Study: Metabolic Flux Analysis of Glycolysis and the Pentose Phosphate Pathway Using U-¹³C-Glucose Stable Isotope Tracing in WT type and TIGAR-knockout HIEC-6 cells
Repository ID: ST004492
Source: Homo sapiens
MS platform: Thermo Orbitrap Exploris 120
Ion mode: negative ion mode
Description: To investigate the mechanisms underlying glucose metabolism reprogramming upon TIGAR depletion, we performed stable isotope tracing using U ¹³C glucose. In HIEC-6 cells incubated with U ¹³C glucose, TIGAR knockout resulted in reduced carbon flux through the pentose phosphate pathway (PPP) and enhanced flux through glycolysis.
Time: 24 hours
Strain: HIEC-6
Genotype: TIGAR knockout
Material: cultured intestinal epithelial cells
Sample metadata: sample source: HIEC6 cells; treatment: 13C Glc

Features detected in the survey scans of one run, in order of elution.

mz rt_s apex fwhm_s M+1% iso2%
154.9474 1 2.2e5 3 - -
161.9136 2 3.1e5 2 - -
144.8664 3 3.5e5 3 - -
141.0170 3 8.8e5 2 - -
114.9341 3 5.4e5 3 - -
146.8634 3 2.1e5 2 - -
117.9287 4 1.2e6 4 - -
159.9392 4 5.2e5 4 - -
141.0169 4 9.3e5 2 - -
118.9269 4 2.8e5 2 - -
194.9058 5 1.7e6 2 - -
114.9341 5 5.1e5 3 - -
142.9249 5 3.6e5 6 - -
154.9474 5 2.2e5 4 - -
146.8634 5 2.2e5 3 - -
163.8403 5 7.4e5 4 - -
168.9894 5 8.5e5 2 - -
192.8563 5 2.1e5 7 - -
118.9269 6 2.8e5 3 - -
161.9136 6 3.0e5 2 - -
159.9392 7 5.3e5 2 - -
117.9287 7 1.2e6 5 - -
168.9893 7 9.2e5 3 - -
194.9058 8 1.7e6 3 - -
141.0169 8 8.7e5 7 - -
159.9392 8 5.7e5 2 - -
114.9341 8 5.1e5 5 - -
142.9251 8 3.5e5 2 - -
144.8664 9 3.5e5 2 - -
192.8563 9 2.2e5 6 - -
146.8634 9 2.5e5 2 - -
118.9269 9 2.8e5 2 - -
159.9392 10 5.1e5 3 - -
161.9136 10 2.9e5 2 - -
146.8634 10 2.2e5 2 - -
209.8227 10 2.7e5 13 - -
117.9287 11 1.1e6 2 - -
114.9341 12 5.0e5 1 - -
168.9894 12 8.8e5 3 - -
159.9391 12 4.9e5 1 - -
142.9249 12 3.5e5 2 - -
194.9058 13 1.7e6 5 - -
144.8664 13 3.5e5 5 - -
114.9340 13 4.3e5 1 - -
118.9269 13 3.0e5 5 - -
161.9136 13 3.0e5 5 - -
99.9257 13 2.4e5 7 - -
159.9392 14 5.3e5 2 - -
146.9660 14 5.4e5 6 - -
114.9493 14 2.5e5 8 - -
117.9287 15 1.1e6 3 - -
168.9894 15 8.7e5 7 - -
144.8664 16 3.4e5 2 - -
114.9493 16 2.5e5 2 - -
159.9392 17 5.5e5 4 - -
114.9341 17 5.3e5 6 - -
117.9287 18 1.1e6 2 - -
114.9342 18 4.8e5 1 - -
118.9269 18 3.2e5 5 - -
154.9474 18 2.4e5 11 - -
159.9392 20 7.9e5 5 - -
142.9249 20 5.0e5 3 - -
165.0408 20 6.0e5 1 - -
407.2954 20 3.6e5 1 39 -
409.3111 20 3.5e5 1 26 -
655.4216 20 2.3e5 2 46 -
489.2775 20 1.9e6 2 31 5
165.8373 20 1.3e6 2 - -
242.1762 20 6.8e5 2 - -
443.2473 20 5.8e5 2 19 -
144.8664 20 5.0e5 4 - -
149.0096 20 3.1e5 2 - -
661.4390 20 2.7e5 2 39 -
407.2475 20 2.1e5 2 - -
313.0786 20 2.0e5 3 - -
848.5348 21 1.2e6 2 65 21
573.2079 21 1.0e6 2 33 10
141.0169 21 9.9e5 20 - -
388.1554 21 9.9e5 2 27 -
871.5219 21 6.8e5 2 37 -
91.0221 21 6.7e5 2 - -
205.1598 21 6.7e5 2 - -
343.1703 21 4.7e5 2 38 -
167.8344 21 4.7e5 2 17 -
190.8592 21 4.2e5 5 - -
114.9493 21 4.1e5 19 - -
555.2857 21 3.7e5 1 42 -
381.2472 21 3.7e5 2 - -
433.1405 21 2.6e5 2 - -
529.1202 21 2.4e5 1 - -
194.9058 21 1.9e6 1 - -
389.2908 21 1.7e6 2 26 -
457.2263 21 1.6e6 2 23 -
163.8403 21 1.4e6 3 - -
819.5183 21 1.3e6 3 56 20
434.2660 21 1.3e6 2 30 -
277.1661 21 1.0e6 2 - -
410.2215 21 8.1e5 2 29 40
841.5023 21 6.2e5 2 52 -
483.2225 21 5.9e5 2 24 -
860.5347 21 5.0e5 2 71 -
839.4863 21 4.1e5 2 60 -
99.9258 21 3.9e5 49 - -
375.2419 21 3.6e5 3 - -
146.8634 21 3.4e5 10 - -
843.5179 21 3.3e5 2 65 -
191.9838 21 3.0e5 4 - -
825.5386 21 2.8e5 2 69 -
454.1948 21 2.5e5 2 - -
475.2619 21 2.4e5 2 - -
117.9287 21 1.8e6 4 - -
160.9360 21 1.4e6 2 - -
135.8948 21 1.3e6 4 - -
455.1913 21 1.2e6 2 17 -
301.1661 21 1.1e6 2 - -
114.9341 21 6.9e5 5 - -
365.3424 21 6.6e5 2 - -
413.1971 21 5.0e5 2 38 -
137.8919 21 4.4e5 5 - -
186.1135 21 4.4e5 2 - -
321.2108 21 3.1e5 2 - -
513.1221 21 2.6e5 2 - -
439.1250 21 2.6e5 1 - -
341.1792 21 2.4e5 2 - -
965.4277 21 2.3e5 2 75 -
421.2266 21 2.2e5 2 - -
433.2151 21 2.1e5 2 - -
311.2955 21 1.2e6 2 21 -
337.3113 21 6.1e5 2 - -
250.1449 21 6.0e5 3 - -
161.9136 21 4.8e5 7 - -
118.9269 21 4.8e5 4 - -
817.5024 21 4.1e5 2 56 -
353.2157 21 4.1e5 2 - -
233.1547 21 4.0e5 3 28 -
367.2311 21 3.9e5 2 - -
449.1737 21 2.7e5 1 - -
539.1190 21 2.1e5 1 - -
793.5018 21 2.1e5 2 - -
309.2800 22 1.2e6 2 29 19
697.4682 22 7.3e5 2 62 -
221.1547 22 5.4e5 2 - -
297.0471 22 5.2e5 3 - -
613.5411 22 5.2e5 1 - -
331.2643 22 4.6e5 2 - -
465.2891 22 4.6e5 2 - -
460.2239 22 3.6e5 3 - -
714.4524 22 3.1e5 1 - -
791.4864 22 3.0e5 2 - -
641.5726 22 3.0e5 1 - -
355.2641 22 2.9e5 2 - -
383.1894 22 2.9e5 3 - -
239.0597 22 2.0e6 4 - -
211.1340 22 8.9e5 2 - -
307.2642 22 7.2e5 2 30 26
363.2517 22 7.2e5 3 - -
656.5009 22 5.8e5 2 58 -
892.6068 22 5.0e5 2 - -
297.2799 22 4.9e5 2 - -
337.2055 22 4.8e5 2 - -
297.3023 22 3.9e5 2 - -
240.0593 22 3.8e5 5 - -
824.5803 22 3.5e5 2 78 -
700.4364 22 3.5e5 1 - -
459.2272 22 3.5e5 2 - -
167.1442 22 3.0e5 1 - -
373.0451 22 2.8e5 3 - -
70.8164 22 2.7e5 2 - -
317.1394 22 2.7e5 3 - -
225.0076 22 2.5e5 2 - -
367.3581 22 2.4e5 2 - -
381.2317 22 2.4e5 3 - -
357.2709 22 2.1e5 2 - -
630.4851 22 1.9e6 2 45 -
866.5919 22 1.4e6 4 72 -
224.0279 22 1.1e6 4 - -
669.4372 22 9.1e5 2 41 -
395.2436 22 8.1e5 2 25 -
309.1744 22 7.1e5 3 - -
561.4865 22 6.7e5 2 41 -
295.2642 22 6.0e5 2 - -
289.0870 22 5.5e5 2 - -
850.5964 22 4.1e5 2 - -
179.1077 22 3.0e5 2 - -
295.2956 22 2.6e5 2 - -
183.0119 22 2.1e5 3 - -
489.2130 22 2.0e5 2 - -
168.9894 23 1.1e6 7 - -
341.2696 23 9.4e5 2 - -
868.6059 23 6.9e5 3 - -
171.1027 23 6.7e5 3 - -
768.5184 23 6.0e5 4 - -
822.6048 23 6.0e5 2 - -
533.4550 23 5.7e5 3 - -
865.5775 23 4.6e5 3 - -
890.5910 23 4.5e5 3 74 -
585.5101 23 3.5e5 2 - -
381.2410 23 3.4e5 4 - -
397.2264 23 2.7e5 2 - -
607.1480 23 2.2e5 3 - -
